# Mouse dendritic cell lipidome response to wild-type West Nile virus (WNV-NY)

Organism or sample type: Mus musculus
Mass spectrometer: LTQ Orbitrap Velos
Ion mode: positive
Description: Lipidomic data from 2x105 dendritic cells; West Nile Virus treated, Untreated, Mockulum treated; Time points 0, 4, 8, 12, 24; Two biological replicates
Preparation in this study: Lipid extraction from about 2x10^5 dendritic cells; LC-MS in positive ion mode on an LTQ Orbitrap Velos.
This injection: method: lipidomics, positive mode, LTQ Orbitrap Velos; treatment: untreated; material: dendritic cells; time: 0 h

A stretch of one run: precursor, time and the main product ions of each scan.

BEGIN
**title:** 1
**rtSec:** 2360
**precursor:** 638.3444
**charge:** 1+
m/z          intensity
582.328      100
621.338      84
581.343      19
354.278      4
583.371      4
622.081      3
353.306      3
END

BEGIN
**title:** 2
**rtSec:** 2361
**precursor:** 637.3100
m/z          intensity
581.248      100
637.302      34
525.185      21
353.191      10
393.091      8
END

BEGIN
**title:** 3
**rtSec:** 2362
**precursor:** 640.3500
m/z          intensity
584.256      100
583.252      28
434.162      23
388.201      18
433.162      15
528.195      15
387.197      11
354.195      10
527.199      8
331.133      8
332.134      7
133.088      6
177.113      5
635.235      5
630.497      5
162.194      5
255.057      4
278.927      4
122.984      4
161.110      4
102.902      4
END

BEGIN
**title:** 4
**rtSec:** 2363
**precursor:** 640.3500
m/z          intensity
623.415      100
584.321      80
583.358      29
622.421      18
434.241      12
433.212      9
282.254      6
388.279      6
359.330      5
582.534      4
618.532      3
624.448      3
END

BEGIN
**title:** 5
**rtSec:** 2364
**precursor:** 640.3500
m/z          intensity
623.400      100
584.290      81
583.308      28
622.534      20
434.133      15
433.171      12
282.346      6
359.232      4
582.455      4
387.314      4
621.725      4
388.196      3
605.657      3
END

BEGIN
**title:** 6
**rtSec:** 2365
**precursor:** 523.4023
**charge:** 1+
m/z          intensity
505.506      100
433.438      74
451.424      58
504.815      32
467.031      19
450.523      18
267.300      17
487.319      17
506.561      15
END

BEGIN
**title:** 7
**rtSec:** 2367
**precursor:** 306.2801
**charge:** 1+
m/z          intensity
288.348      100
289.188      60
250.249      49
207.177      18
140.155      18
96.126       18
144.057      15
163.014      15
159.085      15
287.288      15
124.132      12
113.152      11
194.002      8
239.297      8
202.253      8
180.121      7
169.140      6
115.157      5
222.133      5
260.280      5
END

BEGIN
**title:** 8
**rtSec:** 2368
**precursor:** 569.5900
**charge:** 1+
m/z          intensity
285.273      100
286.275      56
284.304      51
513.278      6
552.608      4
551.473      3
END

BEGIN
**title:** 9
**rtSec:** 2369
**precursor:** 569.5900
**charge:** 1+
m/z          intensity
285.302      100
286.281      56
284.310      51
513.348      5
552.545      3
END

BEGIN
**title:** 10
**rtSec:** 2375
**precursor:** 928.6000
m/z          intensity
911.711      100
910.484      83
872.607      30
311.310      26
671.464      25
787.620      16
233.072      15
899.326      15
772.930      15
547.416      15
892.863      14
855.623      14
308.329      13
285.909      13
745.184      10
244.900      10
843.227      9
531.624      9
645.408      9
639.747      8
652.532      8
385.270      8
461.335      7
328.206      7
663.761      6
549.420      6
913.601      6
655.348      5
END

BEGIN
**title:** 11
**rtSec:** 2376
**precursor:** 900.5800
m/z          intensity
601.726      100
883.833      60
603.620      55
844.583      21
882.643      20
629.381      17
662.412      16
870.633      15
489.542      13
621.355      12
866.025      11
884.486      11
623.400      10
682.280      8
339.388      8
812.596      7
411.254      7
768.946      7
847.191      7
407.484      7
604.762      6
658.524      6
698.481      6
797.776      6
888.452      5
814.815      5
678.613      5
271.328      5
END

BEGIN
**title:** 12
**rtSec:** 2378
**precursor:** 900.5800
m/z          intensity
601.662      100
603.595      64
883.880      61
900.570      47
844.484      27
865.750      26
882.533      22
868.813      17
540.343      10
721.385      9
311.357      9
749.754      8
621.192      8
842.979      8
843.580      8
873.191      6
353.159      6
615.579      6
736.682      6
599.630      6
864.742      6
471.555      6
645.523      5
750.566      5
666.530      5
856.404      5
845.108      4
732.067      4
END

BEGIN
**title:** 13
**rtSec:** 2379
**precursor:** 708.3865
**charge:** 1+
m/z          intensity
621.348      100
663.503      34
291.209      16
292.182      12
667.184      9
690.492      6
691.550      5
END

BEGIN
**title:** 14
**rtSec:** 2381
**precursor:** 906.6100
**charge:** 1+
m/z          intensity
623.514      100
884.704      22
454.427      17
852.837      16
720.350      14
661.703      12
887.520      12
789.676      12
806.720      11
636.316      11
850.430      11
227.115      9
833.551      8
622.406      8
747.487      6
889.939      6
820.679      5
END

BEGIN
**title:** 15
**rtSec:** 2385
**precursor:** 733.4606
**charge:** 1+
m/z          intensity
184.075      100
191.145      37
185.078      13
135.082      8
END

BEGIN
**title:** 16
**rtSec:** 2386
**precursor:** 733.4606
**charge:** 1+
m/z          intensity
604.242      100
698.324      39
716.480      22
660.412      17
183.978      14
715.544      10
642.252      8
482.227      7
604.882      6
586.285      3
END

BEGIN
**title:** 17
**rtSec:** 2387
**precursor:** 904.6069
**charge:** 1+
m/z          intensity
621.427      100
869.772      29
312.196      21
886.621      11
888.271      11
887.590      9
845.820      6
END

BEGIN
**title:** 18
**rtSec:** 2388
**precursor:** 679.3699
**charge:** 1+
m/z          intensity
662.469      100
661.673      86
623.228      77
397.360      37
184.120      35
549.543      34
588.559      33
439.692      27
649.542      26
660.973      26
380.297      25
479.193      23
185.167      21
576.426      21
460.564      20
664.238      19
411.500      19
523.165      16
635.493      16
473.321      16
384.266      15
621.590      14
605.332      13
365.130      13
351.379      12
647.322      12
536.302      11
284.327      10
END

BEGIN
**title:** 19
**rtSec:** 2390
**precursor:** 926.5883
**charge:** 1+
m/z          intensity
643.531      100
826.838      18
800.208      17
909.899      16
538.529      16
644.325      15
661.291      13
706.414      13
742.195      13
870.558      13
908.505      13
882.630      11
552.398      11
834.637      11
730.413      10
579.714      10
605.530      10
621.662      10
656.944      9
806.544      9
810.508      9
697.134      9
838.790      8
474.105      8
692.284      8
769.614      8
749.756      8
593.493      7
END

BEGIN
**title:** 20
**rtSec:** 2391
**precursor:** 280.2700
m/z          intensity
280.267      100
263.240      51
245.229      31
109.102      6
95.087       5
165.166      5
123.118      4
128.108      4
114.093      4
179.181      4
142.124      4
149.134      4
135.118      3
156.140      3
184.171      3
163.150      3
151.150      3
198.187      3
161.134      3
137.134      3
175.150      3
170.156      3
133.103      3
147.119      3
97.102       2
121.103      2
221.229      2
189.166      2
END

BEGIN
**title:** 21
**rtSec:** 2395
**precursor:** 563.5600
m/z          intensity
282.337      100
280.271      87
545.397      78
491.466      60
473.442      34
546.380      32
281.257      28
535.406      18
325.398      15
479.748      13
528.568      12
505.460      12
334.193      12
554.731      11
313.312      11
263.271      10
507.258      10
335.147      10
295.346      10
475.129      9
245.307      8
265.283      8
327.326      8
533.188      6
293.111      6
434.312      5
504.454      5
508.311      5
END

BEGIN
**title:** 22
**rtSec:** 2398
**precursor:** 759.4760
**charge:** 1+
m/z          intensity
524.314      100
630.453      52
184.030      36
504.135      26
742.593      25
703.526      24
219.221      20
629.671      19
476.349      18
281.182      16
699.640      15
282.071      15
741.570      13
468.278      12
640.525      11
647.809      9
503.153      7
658.403      7
430.446      7
618.764      6
686.523      6
675.254      6
627.523      6
217.152      6
628.626      6
431.192      5
685.184      5
489.482      4
END

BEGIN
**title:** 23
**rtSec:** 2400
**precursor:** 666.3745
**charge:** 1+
m/z          intensity
621.317      100
509.191      40
565.254      15
335.181      11
279.117      9
453.128      6
271.208      6
433.158      5
223.055      3
END

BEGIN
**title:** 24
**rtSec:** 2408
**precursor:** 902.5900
m/z          intensity
311.288      100
603.581      13
902.589      10
885.761      7
443.687      4
761.589      4
END

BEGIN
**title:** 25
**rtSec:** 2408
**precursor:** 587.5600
m/z          intensity
445.418      100
303.773      100
303.271      85
445.919      27
444.916      25
304.275      18
312.277      7
312.777      7
END

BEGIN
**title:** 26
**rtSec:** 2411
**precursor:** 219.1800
m/z          intensity
219.176      100
141.002      12
203.145      3
105.046      2
95.050       2
END

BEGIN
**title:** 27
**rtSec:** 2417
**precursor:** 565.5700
m/z          intensity
282.283      100
509.243      83
284.334      57
335.182      10
271.315      5
377.212      4
END

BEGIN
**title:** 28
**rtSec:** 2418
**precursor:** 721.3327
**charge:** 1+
m/z          intensity
471.173      100
665.270      49
633.244      41
184.075      30
369.148      28
173.098      27
201.092      27
279.116      24
313.087      23
577.174      17
515.167      16
689.305      14
609.210      12
335.180      10
415.110      9
248.130      9
501.158      8
233.155      7
223.053      7
185.078      6
233.120      6
135.082      6
305.260      5
192.066      5
148.848      5
217.102      5
483.338      5
205.830      5
END

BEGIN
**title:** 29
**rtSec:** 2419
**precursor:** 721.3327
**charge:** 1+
m/z          intensity
665.320      100
515.195      27
609.328      19
369.187      12
592.359      7
633.357      7
689.398      6
666.050      3
END

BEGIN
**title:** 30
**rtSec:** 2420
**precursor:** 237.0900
m/z          intensity
195.038      100
116.969      66
134.980      11
152.991      4
END

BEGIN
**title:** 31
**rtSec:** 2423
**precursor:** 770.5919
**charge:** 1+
m/z          intensity
375.176      100
431.238      40
184.075      27
319.113      10
487.303      7
311.298      7
284.295      6
629.556      6
552.348      5
219.174      4
345.841      4
399.454      4
374.261      4
503.385      3
534.940      3
750.357      3
95.930       3
120.031      3
427.815      3
196.055      3
END

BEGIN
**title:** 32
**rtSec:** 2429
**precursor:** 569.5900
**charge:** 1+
m/z          intensity
285.310      100
284.278      52
286.303      52
END

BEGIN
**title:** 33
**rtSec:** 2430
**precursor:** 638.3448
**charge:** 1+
m/z          intensity
582.252      100
526.188      27
581.248      16
393.091      9
394.094      8
525.187      7
337.026      4
END

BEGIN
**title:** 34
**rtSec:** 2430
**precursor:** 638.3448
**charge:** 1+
m/z          intensity
582.268      100
621.304      30
581.325      22
629.302      4
583.246      4
END

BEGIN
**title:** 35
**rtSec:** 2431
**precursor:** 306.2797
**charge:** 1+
m/z          intensity
288.126      100
220.138      28
110.106      21
271.193      19
260.140      19
243.140      12
269.307      12
133.086      10
223.203      8
109.114      6
END

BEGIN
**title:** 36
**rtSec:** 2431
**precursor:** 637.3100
m/z          intensity
581.249      100
637.311      57
525.185      21
393.090      7
END

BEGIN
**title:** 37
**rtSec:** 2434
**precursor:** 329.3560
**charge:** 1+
m/z          intensity
98.985       100
195.038      20
268.266      17
174.994      9
99.028       9
329.359      9
311.278      7
116.969      5
95.086       4
109.103      3
END

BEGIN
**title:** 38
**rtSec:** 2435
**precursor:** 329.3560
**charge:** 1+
m/z          intensity
253.003      100
311.275      37
251.035      34
175.008      9
255.174      6
254.079      4
99.008       4
301.321      4
END

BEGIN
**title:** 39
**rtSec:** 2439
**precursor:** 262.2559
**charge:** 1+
m/z          intensity
245.236      100
244.196      99
204.880      39
122.151      32
147.120      29
150.162      27
224.040      23
159.073      22
121.062      20
120.095      19
142.104      16
206.259      15
178.202      14
131.064      11
219.206      11
180.086      11
161.922      11
207.156      10
176.046      10
202.161      9
100.065      9
217.274      8
168.046      8
233.279      7
227.208      7
END

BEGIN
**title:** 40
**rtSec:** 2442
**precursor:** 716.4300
m/z          intensity
410.249      100
660.382      66
207.182      43
548.244      38
575.679      26
604.411      18
699.659      18
508.391      14
659.341      12
433.308      10
184.085      8
569.550      8
285.198      8
661.343      7
699.033      7
498.394      6
600.407      6
151.116      6
423.961      5
466.270      5
603.577      5
642.542      4
426.374      4
583.818      4
698.205      3
653.573      3
453.344      3
376.979      3
END

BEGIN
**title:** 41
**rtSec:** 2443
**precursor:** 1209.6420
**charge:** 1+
m/z          intensity
1080.535     100
1024.596     59
1062.644     57
1136.719     27
1006.571     23
716.859      22
1147.365     20
918.488      18
903.705      16
1175.150     14
968.617      12
823.717      12
986.613      12
1137.609     11
1154.470     11
899.771      11
1177.882     11
1007.355     10
553.095      10
820.757      9
991.703      9
1060.701     9
950.562      8
589.380      7
839.443      7
974.680      6
606.533      6
1183.954     6
END

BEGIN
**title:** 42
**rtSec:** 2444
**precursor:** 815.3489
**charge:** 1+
m/z          intensity
311.298      100
184.075      26
312.301      23
195.038      17
117.056      13
116.969      8
END

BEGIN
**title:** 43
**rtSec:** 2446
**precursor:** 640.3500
m/z          intensity
584.257      100
583.254      27
434.161      24
433.159      13
388.202      10
528.191      9
387.198      9
527.194      7
378.103      5
539.809      4
331.135      4
395.102      4
558.722      4
588.799      4
123.883      3
518.891      3
617.327      3
424.770      3
591.248      3
514.937      3
117.869      3
255.296      3
136.930      3
624.896      3
197.910      3
END

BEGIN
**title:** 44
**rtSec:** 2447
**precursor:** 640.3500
m/z          intensity
584.324      100
623.425      76
282.281      43
583.253      36
434.230      21
622.661      17
359.365      13
605.555      8
387.262      7
433.311      5
388.318      5
631.356      5
528.341      5
621.936      5
483.755      4
557.646      4
END

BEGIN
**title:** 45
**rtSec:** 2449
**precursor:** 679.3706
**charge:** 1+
m/z          intensity
661.498      100
662.422      72
660.786      67
620.286      43
581.809      37
389.363      36
533.526      34
184.036      32
537.816      29
432.159      29
427.328      28
607.522      28
616.659      26
672.070      26
643.838      25
656.561      24
461.288      24
517.611      22
621.698      22
553.458      19
519.713      19
647.257      19
585.895      15
619.499      14
653.390      14
617.548      14
309.268      12
316.117      12
END

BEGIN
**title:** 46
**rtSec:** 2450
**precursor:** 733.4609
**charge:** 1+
m/z          intensity
183.989      100
716.571      100
698.479      75
604.362      32
677.433      32
715.889      28
185.034      18
448.909      13
660.379      13
450.238      11
674.590      9
461.296      7
684.352      7
527.505      6
689.822      6
621.284      6
592.657      6
673.439      6
585.930      6
382.015      5
678.203      5
627.287      5
549.619      5
306.250      5
591.677      5
415.110      5
447.542      4
505.578      4
END

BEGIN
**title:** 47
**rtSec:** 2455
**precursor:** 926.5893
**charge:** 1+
m/z          intensity
643.489      100
642.780      31
558.446      24
601.882      21
909.739      17
740.624      17
870.589      15
863.158      15
788.873      15
622.764      15
565.431      14
424.171      13
697.857      13
627.679      13
559.930      12
300.690      12
675.512      12
896.588      12
283.236      11
333.876      11
734.704      10
637.679      10
778.777      9
632.846      8
698.706      7
506.175      7
641.794      7
733.720      7
END

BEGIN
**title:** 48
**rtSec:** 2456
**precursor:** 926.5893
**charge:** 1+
m/z          intensity
643.561      100
908.494      57
909.652      39
642.534      36
805.753      35
768.763      34
623.374      33
656.079      28
586.185      27
752.776      24
870.429      24
689.797      22
894.704      22
340.380      21
916.159      21
906.232      20
866.489      19
826.881      19
864.474      19
657.623      18
806.760      18
739.032      18
698.696      17
587.458      17
467.672      16
688.486      15
910.284      15
777.124      14
END

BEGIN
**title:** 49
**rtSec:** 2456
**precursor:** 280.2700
m/z          intensity
280.267      100
263.240      58
245.229      38
109.102      9
95.087       9
123.118      6
165.166      6
128.108      6
114.093      5
149.134      5
179.181      5
97.102       5
163.150      5
135.118      5
142.124      5
151.150      4
161.134      4
137.134      4
156.140      4
147.118      4
184.171      4
121.102      4
133.103      3
175.150      3
100.077      3
170.156      3
221.229      3
198.187      3
END

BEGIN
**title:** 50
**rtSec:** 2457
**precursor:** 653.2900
m/z          intensity
653.290      100
597.227      95
541.163      27
329.101      7
409.068      6
385.164      4
END

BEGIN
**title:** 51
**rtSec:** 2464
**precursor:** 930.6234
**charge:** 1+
m/z          intensity
621.443      100
913.828      70
717.506      47
912.696      42
700.806      36
921.233      36
311.264      31
260.299      20
900.805      20
643.376      20
669.552      20
626.039      19
867.785      18
471.463      17
690.782      17
876.774      16
860.540      16
895.622      14
664.535      13
893.013      13
283.239      13
920.442      13
844.918      12
633.863      12
662.707      12
524.100      11
887.568      11
637.408      10
END
